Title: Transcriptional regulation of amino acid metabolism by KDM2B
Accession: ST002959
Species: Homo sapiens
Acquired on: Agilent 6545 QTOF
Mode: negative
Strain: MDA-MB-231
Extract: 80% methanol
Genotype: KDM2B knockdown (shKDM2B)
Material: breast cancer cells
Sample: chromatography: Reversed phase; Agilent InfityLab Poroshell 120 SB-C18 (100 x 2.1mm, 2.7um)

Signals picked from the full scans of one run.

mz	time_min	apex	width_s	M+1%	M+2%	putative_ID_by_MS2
268.0954	6.43	6.2e5	4	10	32
121.0281	6.49	6.9e5	6	8	-
192.0657	6.69	4.5e6	5	11	-
188.0920	6.74	4.2e5	4	-	-
243.1711	6.75	1.1e6	4	13	-
187.0061	6.77	7.8e5	6	-	-
159.0654	6.79	4.8e5	5	8	-
96.9587	6.80	5.4e5	284	-	-
327.1357	6.81	2.2e6	4	20	2
455.0978	6.97	9.5e5	4	19	4	flavin mononucleotide, C17H21N4O9P [M-H]-
243.1712	7.14	3.5e6	4	13	-
165.0182	7.15	7.8e5	5	9	-
168.9882	7.30	1.7e6	9	3	-
212.9785	7.30	1.1e6	9	4	-	C4HF7O2 [M-H]-
241.1189	7.30	4.1e5	4	12	-
392.1827	7.69	7.2e5	4	19	3
289.1021	7.78	1.2e7	5	17	4
333.0921	7.78	1.1e7	5	18	4
369.0687	7.78	1.0e6	5	17	34
667.1899	7.78	7.8e5	4	39	11
355.0731	7.78	4.1e5	5	20	-
219.0270	7.81	9.9e5	95	-	-
405.2502	7.82	2.9e6	4	23	3
277.1558	7.90	3.5e6	4	16	1
204.0657	7.92	4.9e5	2	-	-
392.1660	8.02	1.1e6	4	20	3
277.1559	8.04	7.6e5	4	16	1	C15H21N2O3-
209.0449	8.07	1.9e6	4	11	-
138.0183	8.21	4.0e5	5	7	-
682.7730	8.42	7.9e5	4	73	-
202.1078	8.47	1.0e6	5	-	-
173.0809	8.48	1.3e6	12	-	-
357.2151	8.54	7.6e5	4	19	-	C16H29N4O5-
469.2675	8.60	4.0e5	4	23	5
171.0653	8.67	2.0e6	4	9	-
371.2302	8.72	1.3e6	4	18	2	C17H31N4O5-
236.0925	8.73	5.1e5	4	13	-
759.1818	8.74	5.9e5	5	37	18
333.0921	8.82	1.4e6	4	16	-
364.1884	8.85	4.0e5	4	18	3
121.0280	8.92	5.8e5	6	7	-
379.0973	9.08	4.7e5	5	19	-	C17H19N2O6S-
442.2670	9.16	7.1e5	5	21	3
144.0654	9.23	9.8e5	5	-	-
379.0974	9.24	2.7e6	6	18	4
759.1820	9.29	1.0e6	4	34	17
640.1767	9.33	4.6e5	9	27	11
513.1558	9.39	4.5e5	5	27	3
364.1883	9.41	4.4e5	4	16	-
343.0894	9.54	4.5e5	6	17	40
307.1126	9.55	2.3e7	5	16	4
351.1023	9.55	3.7e6	5	17	-
229.1342	9.55	9.8e5	5	15	-
373.0842	9.55	4.0e5	5	16	-
379.0973	9.58	7.5e5	6	18	-
174.9551	9.80	7.7e5	659	-	-
333.0921	9.84	9.9e5	4	18	-
553.2724	9.89	4.7e5	5	27	5	C22H41N4O12-
187.0965	9.96	4.3e6	6	9	-	C9H15O4-
353.0494	10.07	3.7e7	6	21	4
421.0369	10.08	6.5e5	5	22	8
171.1014	10.12	5.0e5	7	10	-
454.1118	10.16	2.0e7	4	22	7
476.0929	10.16	5.5e5	4	20	7
490.0877	10.17	4.1e5	4	25	39
194.0451	10.23	4.9e5	4	-	-
454.1118	10.44	1.1e6	5	21	8
769.4230	10.47	4.0e5	5	89	-
96.9680	10.51	4.1e5	7	-	-
298.9430	10.54	1.9e6	5	4	-
96.9585	10.59	4.4e5	41	-	-
454.1118	10.77	1.3e6	4	20	8
214.1441	10.77	6.4e5	5	12	-
365.1177	10.83	6.9e5	5	18	-
264.9915	10.87	6.1e5	35	6	-
308.9983	10.91	4.3e5	106	-	-
454.1119	10.94	3.6e7	5	22	8
333.0920	10.94	1.2e6	5	17	-	Penicillin G, C16H18N2O4S [M-H]-
476.0931	10.94	9.1e5	5	21	7
192.0481	10.94	5.0e5	5	-	-
909.2285	10.94	4.6e5	3	45	25
96.9585	10.95	4.4e5	4	-	-
96.9681	10.96	4.0e5	7	-	-
201.1126	11.07	7.0e5	5	10	-	C10H17O4-
365.1177	11.09	1.5e6	4	17	4
96.9681	11.12	4.3e5	5	-	-
201.1126	11.24	1.8e6	4	11	-	Sebacic acid, C10H18O4 [M-H]-
723.4292	11.35	1.5e6	4	35	9
365.1177	11.39	8.9e5	4	17	-
373.0107	11.43	4.1e5	149	-	-
341.0043	11.48	4.2e5	131	-	-
291.0070	11.79	4.2e5	22	-	-
228.1602	11.90	3.7e6	4	12	1
256.9854	12.02	5.9e5	10	7	-
173.1172	12.19	5.9e5	5	-	-
215.1282	12.36	1.7e6	4	-	-
401.0884	12.41	5.1e5	4	23	-
357.0615	12.54	8.5e5	4	20	-
514.2851	12.55	1.1e6	4	28	3
314.9885	12.55	7.1e5	7	6	-
251.1284	12.58	6.0e5	4	14	-	C14H19O4-
193.0860	12.59	1.2e6	5	14	-
881.5258	12.65	1.0e6	4	51	15
251.0923	12.67	1.1e6	5	13	-
207.1020	12.67	1.1e6	6	12	-
253.1448	12.76	6.2e5	4	18	-
242.1761	12.89	4.2e7	4	14	1	C13H24NO3-
278.1532	12.89	1.0e6	4	14	31
310.1636	12.89	9.1e5	4	16	-
391.0012	12.89	4.0e5	107	-	-
881.5259	12.92	2.6e6	5	51	15
871.4961	12.92	4.4e5	5	51	43
420.2517	13.19	3.9e7	4	25	4
374.2455	13.19	7.4e6	4	23	2
410.2225	13.19	3.3e6	4	23	29
785.4752	13.19	4.9e5	4	45	42
795.5043	13.19	4.5e5	4	45	12
229.1440	13.32	2.3e6	4	14	-
239.1283	13.52	4.1e5	4	13	-
309.1712	13.67	1.1e6	5	18	2
293.1757	13.69	1.2e6	4	20	1
256.1920	13.76	4.5e5	4	16	-
375.0526	13.78	3.8e6	5	16	6
329.0469	13.78	1.4e6	5	13	10
365.0236	13.78	3.9e5	5	12	42
293.1757	13.83	8.4e5	4	17	-
315.1818	13.83	8.1e5	4	17	2	C16H27O6-
224.0925	13.86	6.6e5	4	13	-
194.0817	13.97	1.0e6	5	11	-
243.1604	14.15	3.2e6	4	14	-
405.0992	14.24	1.0e6	4	26	4
514.2852	14.27	8.1e5	5	29	-
285.1260	14.36	6.7e5	8	16	-
270.2074	14.51	9.2e5	4	17	-
349.0722	14.58	1.3e7	4	21	3
395.0769	14.58	1.3e6	4	24	-
179.0089	14.72	4.6e5	4	8	-
266.1039	14.80	4.7e5	4	17	-
257.1760	14.88	8.3e5	4	16	-
481.1307	14.88	4.9e5	4	36	7
365.0666	14.94	4.9e5	4	21	-
347.0933	14.95	1.1e6	4	21	-
387.2865	14.98	7.8e5	4	22	3
277.1811	15.11	1.0e6	4	19	-
233.1546	15.18	4.3e5	4	14	-
425.1043	15.20	2.3e7	4	28	4
277.0498	15.20	6.3e5	177	-	-
498.2907	15.28	4.4e5	5	30	4
277.1920	15.29	1.1e7	4	17	2
323.1976	15.29	1.7e6	4	20	2
234.1862	15.29	1.1e6	4	13	-
313.1696	15.29	9.1e5	4	20	35
275.1655	15.31	9.2e5	4	18	-
221.1545	15.48	2.2e6	4	15	1
271.1916	15.51	8.2e5	4	16	-
423.1244	15.53	9.4e5	4	26	-
469.0941	15.59	4.6e5	6	31	-
363.0884	15.65	7.0e5	3	22	-
305.1870	15.69	1.8e6	4	17	2
501.1356	15.70	7.4e5	5	32	7
250.1451	15.96	6.1e5	4	-	-
269.2126	16.00	9.8e5	5	19	-
285.2071	16.05	5.8e5	4	17	-
175.0196	16.13	4.1e5	101	-	-
271.2277	16.15	1.1e6	7	18	2
276.1607	16.21	4.4e5	4	-	-
265.1481	16.24	9.6e6	6	13	4
243.1963	16.40	5.5e5	4	15	-
271.2277	16.45	3.9e5	4	17	-
269.2126	16.50	6.8e5	4	17	-	C16H29O3-
297.1531	16.56	1.7e6	17	18	-
271.2276	16.60	4.6e5	4	19	-
269.2126	16.75	6.8e5	4	19	-
377.2002	16.76	5.4e5	4	20	3
271.2276	16.78	3.8e5	5	18	-
309.1739	16.81	9.3e5	7	16	-
257.2121	16.91	6.2e5	4	15	-
500.2778	16.98	4.5e5	3	29	5
297.2430	16.99	8.0e5	7	20	-
279.1635	16.99	5.0e5	8	12	4
299.2594	17.02	6.1e5	9	22	-
269.2126	17.03	1.3e6	4	18	-
353.2005	17.11	4.4e5	7	18	-
311.1687	17.28	3.3e6	19	19	5
271.2277	17.37	2.7e6	4	17	2	C16H31O3-
540.3323	17.54	9.4e5	5	30	7
566.3456	17.54	4.9e5	5	32	7
271.2277	17.66	1.2e6	4	17	2
297.2430	17.66	4.8e5	4	19	-
293.1793	17.75	2.1e6	8	13	5
297.2430	17.92	8.2e5	4	20	-
581.5278	17.97	5.5e5	23	-	-
325.1848	18.02	2.5e6	24	19	5
535.3867	18.08	1.8e6	69	-	-
536.3887	18.11	6.4e5	66	-	-
457.3717	18.13	8.6e5	51	-	-
549.4008	18.13	5.7e5	64	43	-
299.2595	18.24	1.9e6	4	20	2
609.5569	18.24	4.2e5	27	-	-
283.2640	18.32	7.6e5	8	20	2
177.0182	18.34	5.7e5	256	-	-
176.0218	18.50	4.4e5	253	-	-
247.0585	18.54	4.5e5	24	-	-
235.0407	18.58	7.1e5	42	-	-
234.0449	18.61	7.4e5	44	-	-
290.0698	18.61	4.3e5	36	-	-
246.0624	18.65	5.7e5	36	-	-
189.0351	18.65	4.3e5	40	-	-
232.0466	18.66	2.2e6	44	-	-
275.0576	18.66	1.1e6	49	-	-
119.0315	18.66	4.8e5	55	-	-
233.0429	18.68	1.9e6	41	-	-
276.0539	18.68	1.8e6	47	-	-
203.0204	18.68	1.3e6	39	-	-
277.0497	18.68	1.3e6	42	-	-
231.0500	18.68	1.2e6	44	-	-
191.0338	18.68	5.3e5	63	-	-
130.0160	18.68	4.7e5	41	-	-
319.0640	18.68	4.4e5	41	-	-
205.0132	18.70	7.2e6	39	-	-
248.0245	18.70	1.5e6	35	-	-
220.0290	18.70	9.5e5	61	-	-
320.0608	18.70	6.3e5	40	-	-
247.0280	18.70	5.2e5	30	-	-
190.0376	18.70	4.4e5	54	-	-
188.0388	18.70	4.3e5	37	-	-
159.0074	18.71	1.4e6	38	-	-
105.0158	18.72	2.3e6	44	-	-
104.0193	18.72	9.7e5	47	-	-
218.0309	18.73	5.3e6	46	-	-
219.0274	18.73	4.6e6	47	-	-
174.9551	18.73	1.8e6	60	-	-
263.0344	18.74	2.8e6	49	-	-
158.0109	18.74	1.0e6	39	-	-
204.0167	18.75	5.1e6	39	-	-
249.0205	18.75	1.5e6	34	-	-
221.0253	18.75	9.5e5	59	-	-
151.0214	18.75	7.4e5	48	-	-
174.0232	18.75	7.1e5	41	-	-
262.0379	18.76	4.1e6	48	-	-
261.0419	18.76	2.5e6	49	-	-
131.0123	18.76	6.2e5	43	-	-
179.0137	18.76	4.6e5	34	4	-
160.8407	18.76	4.3e5	40	-	-
146.9373	18.77	1.2e6	50	-	-
162.8380	18.77	4.1e5	43	-	-
217.0344	18.79	2.3e6	48	-	-
306.0447	18.80	1.2e6	52	-	-
305.0487	18.81	8.8e5	50	-	-
304.0525	18.81	4.0e5	47	-	-
190.9277	18.82	2.0e6	49	3	-
216.0380	18.82	5.9e5	45	-	-
260.0456	18.83	8.2e5	50	-	-
307.0411	18.84	7.0e5	51	-	-
96.9586	19.87	2.5e6	69	-	-
505.9880	19.92	4.1e5	297	12	4
